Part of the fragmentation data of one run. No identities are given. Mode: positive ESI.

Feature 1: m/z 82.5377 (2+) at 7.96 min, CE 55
55.0551/170
56.9656/1000
67.5106/175
68.7156/62
71.0299/355
72.0286/63
76.5160/97
80.0350/146
82.5378/150
100.0248/121

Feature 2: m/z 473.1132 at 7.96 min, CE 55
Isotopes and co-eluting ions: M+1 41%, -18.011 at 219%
70.0659/49
95.0861/43
110.0717/43
119.0857/51
133.1013/38
178.0778/543
179.0858/1000
180.0895/82
203.0654/96
304.8673/61

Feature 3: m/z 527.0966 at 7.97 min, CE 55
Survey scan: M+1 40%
56.9656/1000
171.9918/469
178.0780/248
179.0861/503
180.0892/173
190.0024/992
195.0081/89
208.0130/153
213.0184/149
273.0436/88

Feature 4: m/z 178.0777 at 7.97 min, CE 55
101.0238/6
152.0621/6
178.0777/1000

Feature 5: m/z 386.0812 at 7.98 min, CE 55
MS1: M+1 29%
120.0240/57
146.0713/58
178.0779/528
179.0858/1000
180.0893/99
243.0224/71
255.0226/65
256.0302/73
269.0381/45
352.1078/38

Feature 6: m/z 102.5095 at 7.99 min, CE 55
60.9872/44
78.9977/201
97.0081/1000

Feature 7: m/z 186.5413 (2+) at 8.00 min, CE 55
70.0659/373
78.9977/188
88.0221/225
97.0081/622
121.0079/261
125.0027/245
139.0183/258
160.0186/267
176.0135/1000
194.0243/289

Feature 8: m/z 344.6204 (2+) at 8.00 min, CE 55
81.0707/92
84.0816/70
102.0919/93
150.0078/69
178.0779/659
179.0858/1000
180.0891/105
188.0598/71
213.0557/140
231.0654/273

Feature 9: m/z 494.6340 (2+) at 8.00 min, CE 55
175.9869/70
178.0778/520
179.0858/1000
180.0891/120
190.0024/138
241.0538/110
263.0816/76
271.0642/64
273.0435/89
354.0648/68

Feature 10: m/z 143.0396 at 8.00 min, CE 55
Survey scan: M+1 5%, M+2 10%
60.9873/172
78.9977/213
84.9603/205
97.0081/845
120.0239/685
138.0343/1000
143.0394/92

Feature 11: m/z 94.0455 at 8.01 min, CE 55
53.0394/403
61.0389/304
61.0668/289
61.0748/276
67.0549/1000
71.0298/685
80.9320/302
82.9893/297
91.0017/501
91.0547/416

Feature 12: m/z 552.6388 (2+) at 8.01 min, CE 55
171.9919/271
178.0779/623
179.0858/1000
180.0890/131
190.0024/386
195.0077/30
208.0131/45
213.0183/45
241.0537/47
273.0436/42

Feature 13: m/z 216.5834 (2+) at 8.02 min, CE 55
56.9656/52
176.0135/414
176.0592/51
178.0778/665
179.0858/1000
180.0890/127
187.0755/485
194.0242/112
199.0298/63
205.0862/167

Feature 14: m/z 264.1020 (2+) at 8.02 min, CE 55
165.0700/42
178.0778/568
179.0858/1000
180.0891/125
219.1743/60
280.0968/51
282.1126/396
284.1278/49
300.1231/214
305.1283/69

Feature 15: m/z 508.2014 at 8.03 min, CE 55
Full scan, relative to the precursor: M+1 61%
70.0658/108
178.0778/440
179.0858/1000
180.0891/135
190.0024/95
250.1132/48
266.1079/61
268.1241/174
269.1080/75
286.1344/157

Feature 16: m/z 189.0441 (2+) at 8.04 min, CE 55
56.9656/377
85.9919/36
113.9866/74
131.9971/66
150.0076/308
168.0181/112
173.0237/45
178.0779/614
179.0860/1000
180.0891/183

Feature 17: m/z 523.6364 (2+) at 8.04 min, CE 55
86.0607/95
132.0658/70
171.9919/120
178.0779/483
179.0858/1000
180.0891/110
190.0025/250
231.0654/50
241.0538/54
273.0435/59

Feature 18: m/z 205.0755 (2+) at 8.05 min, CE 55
97.0083/432
149.0235/836
160.0187/274
176.0136/1000
178.0780/707
179.0862/916
180.0896/255
187.0759/301
194.0242/358
304.8729/412

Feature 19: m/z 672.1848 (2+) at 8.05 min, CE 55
171.9916/56
175.9868/38
178.0779/518
179.0858/1000
180.0892/121
190.0024/131
241.0542/37
271.0648/37
273.0434/51
354.0641/47

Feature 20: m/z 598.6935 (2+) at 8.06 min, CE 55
114.0553/84
171.9919/41
178.0779/490
179.0858/1000
180.0891/119
190.0024/76
265.0862/62
283.0967/131
308.0920/107
326.1026/109

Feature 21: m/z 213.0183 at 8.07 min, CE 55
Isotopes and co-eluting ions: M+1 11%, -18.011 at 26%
56.9656/1000
71.9764/56
165.0702/92
171.9919/124
178.0780/129
179.0862/155
190.0025/436
194.0799/55
208.0130/97
213.0186/65

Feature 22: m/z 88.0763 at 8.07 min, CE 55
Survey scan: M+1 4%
70.0658/6
88.0763/1000

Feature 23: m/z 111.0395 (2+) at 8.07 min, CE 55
68.6236/252
68.6962/214
68.9528/389
70.9426/601
71.5407/239
83.0612/374
88.9529/335
97.0100/263
105.0039/271
203.4436/1000

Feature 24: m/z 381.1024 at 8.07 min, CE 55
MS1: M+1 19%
97.0082/47
108.0238/13
118.0083/68
120.0238/14
136.0187/101
159.0345/15
177.0700/12
178.0779/409
179.0857/1000
180.0890/71

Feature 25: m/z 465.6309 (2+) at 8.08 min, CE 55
175.9865/66
178.0778/403
179.0858/1000
180.0891/113
193.9973/51
213.0547/62
231.0653/132
241.0543/64
271.0638/47
273.0433/78

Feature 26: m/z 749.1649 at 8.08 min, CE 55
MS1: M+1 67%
56.9656/1000
70.0659/142
171.9918/499
178.0778/222
179.0858/428
190.0024/862
195.0076/98
213.0185/90
241.0535/163
273.0436/149

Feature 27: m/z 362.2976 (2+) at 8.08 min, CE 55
62.0608/102
81.0706/293
84.0814/251
95.0860/81
102.0919/1000
123.1172/325
178.0779/233
179.0858/623
283.2632/466
340.3211/99

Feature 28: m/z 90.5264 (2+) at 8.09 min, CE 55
56.9656/332
63.1214/158
65.0393/200
68.3887/175
68.9530/246
76.5160/186
87.0046/417
101.4330/157
113.9641/1000
131.9746/245

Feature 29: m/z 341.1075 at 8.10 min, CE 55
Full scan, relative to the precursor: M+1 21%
58.0660/41
81.0706/33
97.0082/72
122.0030/46
136.0188/43
140.0136/90
178.0780/593
179.0861/1000
180.0892/283
304.8726/32

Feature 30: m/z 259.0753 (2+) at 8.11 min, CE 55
99.9711/51
178.0779/938
179.0860/1000
180.0891/155
241.0538/188
253.0536/89
255.0331/78
271.0642/71
273.0435/227
291.0539/42

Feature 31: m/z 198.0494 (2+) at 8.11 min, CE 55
70.0659/279
97.0081/357
125.0031/214
153.0701/309
154.9075/356
174.0249/234
176.0136/1000
178.0780/489
179.0864/437
194.0242/342

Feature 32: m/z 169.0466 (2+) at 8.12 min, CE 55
56.9656/334
118.0353/141
130.0179/112
150.0074/127
178.0779/707
179.0860/1000
180.0888/159
203.3363/100
203.3478/208
304.8678/172

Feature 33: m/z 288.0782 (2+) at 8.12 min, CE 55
56.9656/87
150.0075/126
168.0182/68
176.0233/76
178.0778/794
179.0859/1000
180.0890/120
241.0536/102
271.0642/64
273.0435/138

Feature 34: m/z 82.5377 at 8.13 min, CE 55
55.0551/93
56.9656/1000
60.9584/51
71.0298/542
72.0285/54
79.0185/100
80.0350/196

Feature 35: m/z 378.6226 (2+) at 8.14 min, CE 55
117.9817/22
178.0779/421
179.0858/1000
180.0891/133
241.0538/73
253.0539/85
255.0334/32
259.0642/27
271.0642/79
273.0434/86

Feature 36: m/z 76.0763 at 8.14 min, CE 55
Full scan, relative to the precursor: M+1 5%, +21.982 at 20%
53.0031/44
58.0660/1000
59.0500/27
59.0693/21
76.0764/67

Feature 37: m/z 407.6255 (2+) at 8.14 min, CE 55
150.0076/102
176.0231/62
178.0779/499
179.0858/1000
180.0891/138
241.0539/90
253.0538/83
255.0330/39
271.0642/74
273.0436/76

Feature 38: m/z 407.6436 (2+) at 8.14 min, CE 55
56.9657/41
150.0075/94
176.0232/72
178.0779/536
179.0858/1000
180.0891/134
241.0538/88
253.0535/98
271.0644/82
273.0434/106

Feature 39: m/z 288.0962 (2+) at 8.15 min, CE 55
56.9656/81
150.0076/99
176.0232/102
178.0779/867
179.0859/1000
180.0890/116
241.0537/156
253.0537/69
271.0644/75
273.0435/173

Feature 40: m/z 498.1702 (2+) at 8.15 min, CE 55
99.9711/29
178.0779/470
179.0858/1000
180.0891/145
241.0537/112
253.0538/140
255.0329/44
271.0643/156
273.0435/127
296.0598/53

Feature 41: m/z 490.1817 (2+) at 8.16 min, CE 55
70.0659/64
120.0145/15
165.0703/13
178.0778/384
179.0857/1000
180.0890/118
202.1210/14
255.0869/12

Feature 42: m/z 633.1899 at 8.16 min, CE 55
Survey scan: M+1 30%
56.9656/540
175.9869/584
176.0233/336
178.0779/488
179.0858/974
193.9975/317
241.0537/895
253.0538/276
255.0330/359
273.0435/1000

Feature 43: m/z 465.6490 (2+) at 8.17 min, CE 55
130.0177/61
132.0334/78
150.0439/52
158.0126/45
176.0233/82
178.0779/465
179.0858/1000
180.0891/121
190.0024/120
241.0537/45

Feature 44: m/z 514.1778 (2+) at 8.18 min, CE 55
106.0083/20
124.0188/17
136.0759/21
140.0135/16
149.9981/15
165.0089/66
178.0778/449
179.0858/1000
180.0890/133
183.0195/54

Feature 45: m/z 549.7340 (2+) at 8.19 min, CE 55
175.0297/32
178.0779/507
179.0858/1000
180.0891/159
219.0193/25
285.1125/17
301.1436/15
328.1183/18
393.1814/15
534.2018/15

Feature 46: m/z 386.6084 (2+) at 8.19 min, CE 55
56.9656/20
165.0702/86
178.0779/494
179.0858/1000
180.0891/141
225.9696/44
227.0817/27
239.0153/49
271.0056/32
287.0913/24

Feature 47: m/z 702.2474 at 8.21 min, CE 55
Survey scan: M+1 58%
56.9656/410
178.0779/542
179.0858/983
190.0025/365
231.0654/477
241.0536/906
253.0538/489
255.0330/374
271.0641/474
273.0435/1000

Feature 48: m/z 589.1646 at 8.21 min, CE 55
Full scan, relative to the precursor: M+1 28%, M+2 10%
56.9656/440
146.9966/311
179.0858/607
190.0024/410
208.0131/314
241.0537/921
253.0537/481
255.0330/345
271.0643/437
273.0435/1000

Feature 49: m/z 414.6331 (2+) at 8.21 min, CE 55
164.0232/123
175.0296/35
178.0779/416
179.0858/1000
180.0890/122
182.0337/55
190.0022/35
219.0194/41
241.0538/34
271.0643/35

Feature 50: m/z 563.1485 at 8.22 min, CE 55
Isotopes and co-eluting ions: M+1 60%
84.9603/68
165.0089/34
165.0701/23
178.0778/396
179.0857/1000
180.0890/116
183.0195/35
241.0538/50
255.0331/22
273.0434/63

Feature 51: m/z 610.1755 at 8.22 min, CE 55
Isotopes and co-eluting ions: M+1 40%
96.0241/80
122.0032/56
124.0188/56
140.0135/68
165.0089/176
168.0085/50
178.0779/427
179.0858/1000
180.0892/98
183.0194/176

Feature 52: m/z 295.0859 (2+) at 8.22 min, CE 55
56.9656/375
99.9711/252
117.9815/280
164.0231/231
178.0779/666
179.0858/948
241.0536/844
255.0329/298
259.0643/266
273.0435/1000

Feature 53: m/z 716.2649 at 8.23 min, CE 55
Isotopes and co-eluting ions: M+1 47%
56.9656/487
178.0778/564
179.0858/898
190.0024/383
227.0704/519
241.0536/879
245.0810/819
253.0537/588
271.0643/524
273.0435/1000

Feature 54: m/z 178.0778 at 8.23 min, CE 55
176.0623/5
178.0774/1000

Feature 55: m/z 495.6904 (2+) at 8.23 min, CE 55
70.0659/71
178.0779/545
179.0859/1000
180.0891/207
238.1232/24
254.1178/40
256.1334/42
282.1125/26
299.0376/46
317.0477/22

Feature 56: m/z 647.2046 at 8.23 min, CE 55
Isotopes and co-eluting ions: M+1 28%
56.9656/341
178.0779/583
179.0858/1000
190.0024/277
241.0537/714
253.0538/389
255.0330/267
259.0644/264
271.0643/365
273.0435/861

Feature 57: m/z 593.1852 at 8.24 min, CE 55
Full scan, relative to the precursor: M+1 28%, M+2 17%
120.0239/52
122.0396/122
124.0188/48
132.0238/316
140.0136/51
147.0346/59
149.0503/243
178.0779/517
179.0858/1000
180.0891/101

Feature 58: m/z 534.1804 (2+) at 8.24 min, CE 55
164.0233/57
164.0499/39
178.0780/482
179.0859/1000
180.0892/145
182.0339/30
241.0537/27
253.0536/24
271.0644/28
273.0435/37

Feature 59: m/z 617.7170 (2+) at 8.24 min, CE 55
165.0702/54
178.0779/320
179.0858/1000
180.0891/172
198.9966/21
241.0538/19
253.0541/37
271.0643/33
273.0436/23
296.0595/23

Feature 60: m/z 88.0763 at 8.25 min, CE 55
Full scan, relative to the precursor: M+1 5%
65.9433/6
66.0323/5
70.0659/7
72.0453/6
88.0763/1000

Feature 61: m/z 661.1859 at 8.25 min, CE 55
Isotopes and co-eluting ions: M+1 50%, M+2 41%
56.9656/399
146.9966/363
178.0779/334
179.0858/728
190.0025/462
208.0131/323
241.0537/914
253.0538/596
271.0643/511
273.0435/1000

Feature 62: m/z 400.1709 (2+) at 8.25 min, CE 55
72.0815/25
132.0509/17
178.0779/600
179.0858/1000
180.0891/151
228.0656/107
229.0499/19
246.0761/16
296.1288/48
381.1438/17

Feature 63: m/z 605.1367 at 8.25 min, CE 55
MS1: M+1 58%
70.0659/102
165.0701/718
166.0778/87
178.0779/385
179.0858/1000
180.0891/118
239.0155/275
264.0109/252
268.9899/178
269.0258/212

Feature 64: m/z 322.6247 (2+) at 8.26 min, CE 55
165.0701/135
178.0779/567
179.0858/1000
180.0891/77
184.0648/51
201.0912/224
202.0752/41
219.1018/76
227.0704/70
245.0812/109

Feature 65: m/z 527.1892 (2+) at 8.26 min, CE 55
122.0395/16
127.0868/26
132.0238/76
147.0345/27
149.0503/83
165.0084/13
178.0779/512
179.0858/1000
180.0891/174
183.0194/16

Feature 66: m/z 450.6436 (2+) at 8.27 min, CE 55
72.0815/92
84.0815/48
127.0868/100
178.0778/348
179.0858/1000
180.0891/165
183.1494/63
211.1444/79
253.0542/31
273.0431/32

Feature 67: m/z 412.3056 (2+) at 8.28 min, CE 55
58.0660/259
81.0706/528
84.0814/431
102.0918/667
123.1171/412
145.0497/735
179.0858/1000
180.0891/268
202.1075/798
283.2633/780

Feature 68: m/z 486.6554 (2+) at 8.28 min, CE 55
178.0779/435
179.0858/1000
180.0891/119
190.0025/83
208.0130/68
241.0536/101
253.0538/101
271.0643/88
273.0436/122
368.0806/73

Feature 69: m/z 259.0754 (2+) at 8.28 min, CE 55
99.9712/72
178.0779/956
179.0861/1000
180.0892/159
223.0434/51
241.0538/207
253.0538/83
255.0331/121
271.0644/81
273.0436/239

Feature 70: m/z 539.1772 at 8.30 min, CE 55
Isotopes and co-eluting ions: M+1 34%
96.0241/88
122.0032/38
130.0654/155
131.0687/66
140.0136/39
165.0089/235
178.0779/474
179.0858/1000
180.0892/137
183.0194/222

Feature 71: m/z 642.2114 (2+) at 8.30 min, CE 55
178.0779/405
179.0858/1000
180.0891/120
190.0025/73
241.0538/116
253.0539/106
271.0644/116
273.0435/122
350.0702/81
368.0810/127

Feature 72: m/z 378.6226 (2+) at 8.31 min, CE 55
99.9713/49
178.0780/553
179.0859/1000
180.0890/138
241.0539/123
253.0540/109
255.0334/59
271.0648/133
273.0437/131
304.8758/88

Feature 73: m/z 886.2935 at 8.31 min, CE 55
120.0239/78
122.0395/54
132.0238/470
134.0394/92
150.0343/112
159.0711/330
178.0779/375
179.0857/1000
180.0891/82
185.0503/45

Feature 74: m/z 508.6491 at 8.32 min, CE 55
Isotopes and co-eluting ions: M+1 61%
56.9656/85
178.0779/763
179.0860/1000
180.0892/148
190.0025/122
208.0131/59
241.0538/88
253.0540/65
271.0645/58
273.0435/110

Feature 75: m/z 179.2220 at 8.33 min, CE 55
176.0624/349
177.0701/1000

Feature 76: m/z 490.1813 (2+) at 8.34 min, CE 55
70.0659/48
165.0698/10
178.0779/381
179.0857/1000
180.0891/124
202.4979/12
254.1030/11
255.0871/14

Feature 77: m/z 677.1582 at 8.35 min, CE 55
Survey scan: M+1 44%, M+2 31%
165.0701/778
166.0786/161
178.0779/345
179.0858/1000
239.0155/340
255.0105/103
264.0108/399
268.9899/232
269.0260/345
282.0213/103

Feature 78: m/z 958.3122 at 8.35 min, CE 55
120.0239/81
122.0395/53
132.0238/475
134.0394/88
150.0343/100
159.0710/295
175.0660/50
178.0778/366
179.0856/1000
180.0890/87

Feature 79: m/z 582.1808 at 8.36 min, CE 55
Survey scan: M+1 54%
84.0814/19
96.0241/100
140.0136/19
165.0089/257
178.0779/470
179.0858/1000
180.0891/110
183.0194/285
188.0249/25
304.8703/22

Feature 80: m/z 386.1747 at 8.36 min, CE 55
105.0703/81
165.0702/95
178.0779/980
179.0859/1000
180.0891/130
184.0646/52
201.0912/390
202.0755/44
219.1018/122
245.0812/107

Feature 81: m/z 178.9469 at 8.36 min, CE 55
176.0625/294
177.0701/1000

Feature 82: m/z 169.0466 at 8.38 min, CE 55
56.9657/893
70.0660/1000
80.9590/347
85.0403/326
98.0606/665
99.9711/544
101.9543/334
115.0547/375
118.0351/446
122.0124/467

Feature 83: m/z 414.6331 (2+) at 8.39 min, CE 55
128.0022/49
146.0126/47
164.0231/174
178.0779/413
179.0858/1000
180.0889/92
182.0337/71
241.0541/34
253.0543/41
273.0434/50

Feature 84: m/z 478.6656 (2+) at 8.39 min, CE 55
90.0555/16
173.0406/20
178.0779/360
179.0858/1000
180.0891/125
204.7128/16
255.0871/20
280.0820/87
281.0837/24
352.1032/26

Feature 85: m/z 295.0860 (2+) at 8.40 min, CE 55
56.9656/141
146.0126/67
164.0231/227
178.0778/714
179.0859/1000
180.0891/124
182.0337/108
241.0536/160
255.0329/76
273.0432/174

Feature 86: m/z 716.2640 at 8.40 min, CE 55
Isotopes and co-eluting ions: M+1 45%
56.9656/403
179.0857/432
190.0024/359
227.0704/494
241.0536/873
245.0810/733
253.0536/502
255.0329/320
271.0642/480
273.0434/1000

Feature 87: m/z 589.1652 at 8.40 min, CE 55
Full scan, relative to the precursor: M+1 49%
56.9656/380
146.9965/335
179.0857/548
190.0024/312
208.0130/259
241.0536/869
253.0536/427
255.0329/299
271.0642/391
273.0434/1000

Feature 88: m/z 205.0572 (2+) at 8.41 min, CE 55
65.8289/77
92.0500/103
93.0532/80
120.0447/1000
120.0810/136
121.0479/180
149.0235/707
178.0775/183
179.0854/267
203.0860/79

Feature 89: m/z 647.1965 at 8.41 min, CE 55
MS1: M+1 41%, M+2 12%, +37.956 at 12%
120.0239/89
122.0396/67
132.0238/450
134.0394/84
150.0343/88
159.0710/231
175.0659/35
178.0779/514
179.0857/1000
180.0890/88

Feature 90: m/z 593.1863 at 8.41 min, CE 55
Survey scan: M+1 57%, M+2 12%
120.0239/60
122.0395/150
124.0188/60
131.0397/51
132.0238/423
147.0346/75
149.0503/308
178.0779/479
179.0857/1000
180.0892/60

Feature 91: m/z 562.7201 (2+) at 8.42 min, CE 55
165.0700/51
178.0778/374
179.0857/1000
180.0889/106
269.0261/33
273.0436/37
281.1172/50
299.1280/112
324.1232/90
342.1337/131

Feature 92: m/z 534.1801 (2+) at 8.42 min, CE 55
164.0232/110
178.0779/451
179.0858/1000
180.0891/180
182.0340/36
241.0538/37
253.0539/35
273.0439/34
312.0902/34
368.0801/37

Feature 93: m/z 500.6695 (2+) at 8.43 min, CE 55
91.0548/35
120.0811/115
121.0845/49
175.0280/81
178.0779/413
179.0859/1000
180.0892/253
181.0924/71
200.0233/148
218.0338/113

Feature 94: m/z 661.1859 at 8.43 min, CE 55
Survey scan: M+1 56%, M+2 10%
56.9656/414
146.9966/292
179.0858/355
190.0025/377
208.0130/333
241.0537/908
253.0537/570
255.0331/335
271.0643/547
273.0435/1000

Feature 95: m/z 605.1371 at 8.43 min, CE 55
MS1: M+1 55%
70.0659/249
165.0701/827
166.0791/100
178.0779/412
179.0858/1000
180.0891/97
239.0155/298
264.0108/263
268.9899/211
269.0258/212

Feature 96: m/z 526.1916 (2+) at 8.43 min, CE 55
84.0815/22
132.0237/28
149.0504/36
178.0779/398
179.0858/1000
180.0891/115
280.0822/31
299.1286/25
324.1242/20
342.1340/31

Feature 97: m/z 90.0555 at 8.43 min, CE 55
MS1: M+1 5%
71.0908/663
72.9379/703
74.0256/466
90.0556/1000

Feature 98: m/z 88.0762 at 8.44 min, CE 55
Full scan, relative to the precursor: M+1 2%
58.9012/5
58.9245/5
66.0424/6
70.0659/7
73.9316/6
88.0763/1000

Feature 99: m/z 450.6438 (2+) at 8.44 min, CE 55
178.0780/424
179.0859/1000
180.0891/132
190.0024/47
208.0130/57
241.0538/86
253.0539/81
271.0645/67
273.0438/71
368.0811/48

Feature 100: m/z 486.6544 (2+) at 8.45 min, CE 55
178.0779/388
179.0858/1000
180.0892/137
190.0025/95
208.0131/76
241.0538/120
253.0540/109
271.0642/109
273.0437/125
368.0808/89

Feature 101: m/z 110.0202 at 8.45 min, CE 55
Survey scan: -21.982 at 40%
61.0401/329
65.9010/329
67.0550/766
68.9528/997
77.8890/345
81.0705/460
82.0656/549
83.0610/496
93.0453/385
105.0036/1000

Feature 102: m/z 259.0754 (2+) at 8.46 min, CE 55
99.9711/76
178.0779/961
179.0860/1000
180.0892/140
241.0539/213
253.0539/116
255.0330/122
271.0643/91
273.0436/219
291.0542/55

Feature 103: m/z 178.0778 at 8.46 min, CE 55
176.0623/5
178.0775/1000

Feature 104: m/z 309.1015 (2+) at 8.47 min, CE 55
154.9076/107
174.0440/172
175.0280/122
178.0779/769
179.0860/1000
180.0892/174
192.0546/91
197.9134/85
200.0232/141
218.0337/117

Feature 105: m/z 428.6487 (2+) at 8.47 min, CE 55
133.0650/95
174.0439/158
175.0279/88
178.0779/472
179.0858/1000
180.0891/157
190.0292/67
192.0545/106
200.0232/167
218.0339/100

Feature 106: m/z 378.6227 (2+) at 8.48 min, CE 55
175.0280/210
178.0779/501
179.0858/1000
180.0890/134
200.0232/166
218.0336/111
241.0535/112
253.0538/127
271.0642/126
273.0435/139

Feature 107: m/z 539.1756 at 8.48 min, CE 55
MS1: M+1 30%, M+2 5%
96.0241/90
97.0081/30
122.0032/42
140.0136/49
165.0089/275
178.0779/438
179.0858/1000
180.0891/92
183.0194/262
188.0250/25

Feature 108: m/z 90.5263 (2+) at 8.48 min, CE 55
65.0393/254
66.1802/256
68.7103/274
71.5420/222
72.9380/350
77.7542/223
98.5595/226
113.9641/1000
115.9644/299
131.9745/322

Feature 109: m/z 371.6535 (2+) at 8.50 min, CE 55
178.0779/658
179.0859/1000
180.0891/187
181.0924/38
281.1176/61
298.1439/56
299.1282/147
316.1545/57
324.1233/88
342.1339/104

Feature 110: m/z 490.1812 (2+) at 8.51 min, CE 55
70.0659/40
120.0144/14
165.0702/14
178.0779/385
179.0857/1000
180.0891/102
281.1177/11
299.1281/24
324.1232/28
342.1337/34

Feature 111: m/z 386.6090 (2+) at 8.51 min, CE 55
105.0704/166
165.0702/87
178.0779/563
179.0859/1000
180.0889/158
201.0911/106
219.1019/42
225.9694/105
239.0155/63
245.0812/42

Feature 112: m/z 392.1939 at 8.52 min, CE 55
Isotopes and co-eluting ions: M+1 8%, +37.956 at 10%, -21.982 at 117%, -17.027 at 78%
56.9657/49
149.0235/138
165.0702/149
178.0779/633
179.0859/1000
180.0893/126
241.0540/52
242.0569/49
273.0433/50
274.0468/48

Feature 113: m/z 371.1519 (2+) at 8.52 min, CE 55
86.0970/57
129.1025/45
178.0779/561
179.0859/1000
180.0891/329
281.1173/44
299.1281/132
316.1546/42
324.1231/83
342.1339/93

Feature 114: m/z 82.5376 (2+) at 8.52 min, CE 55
55.0551/426
56.9656/1000
58.5053/90
67.5107/174
71.0299/377
71.5302/114
76.5159/113
79.0184/89
82.5378/129
100.0247/118

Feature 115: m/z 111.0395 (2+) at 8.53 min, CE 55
68.9528/325
68.9977/319
69.0706/644
70.9426/1000
88.0048/314
88.9530/853
96.5315/411
105.5368/514
115.7387/304
211.4714/379

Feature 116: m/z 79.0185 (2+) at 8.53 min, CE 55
56.9656/1000
60.9029/515
62.8269/443
63.9986/469
65.8484/483
65.9170/466
76.5158/588
79.0219/486
95.0498/703
97.0080/856

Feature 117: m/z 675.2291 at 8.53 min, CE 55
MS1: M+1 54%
55.0551/71
160.0552/74
178.0658/620
178.0779/441
179.0858/1000
180.0891/114
201.0815/124
204.0449/91
213.0816/167
214.0658/48

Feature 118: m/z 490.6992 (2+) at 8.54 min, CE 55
70.0659/58
165.0699/14
178.0779/435
179.0858/1000
180.0891/152
281.1174/14
298.1431/15
299.1279/33
324.1233/30
342.1338/43

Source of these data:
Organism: Bacteroides thetaiotaomicron
MS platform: Thermo Q-Exactive HF
Preparation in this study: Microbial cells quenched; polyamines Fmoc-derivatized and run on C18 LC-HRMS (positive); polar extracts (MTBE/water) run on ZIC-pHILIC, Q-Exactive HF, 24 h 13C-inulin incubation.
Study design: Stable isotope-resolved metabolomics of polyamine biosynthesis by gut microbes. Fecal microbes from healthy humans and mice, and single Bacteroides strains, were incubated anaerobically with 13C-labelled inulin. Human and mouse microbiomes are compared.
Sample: treatment: 13C-labelled inulin tracer; method: Fmoc-derivatization-LC-HRMS; strain: ATCC 29148; material: microbial cells; time: 24 h
Data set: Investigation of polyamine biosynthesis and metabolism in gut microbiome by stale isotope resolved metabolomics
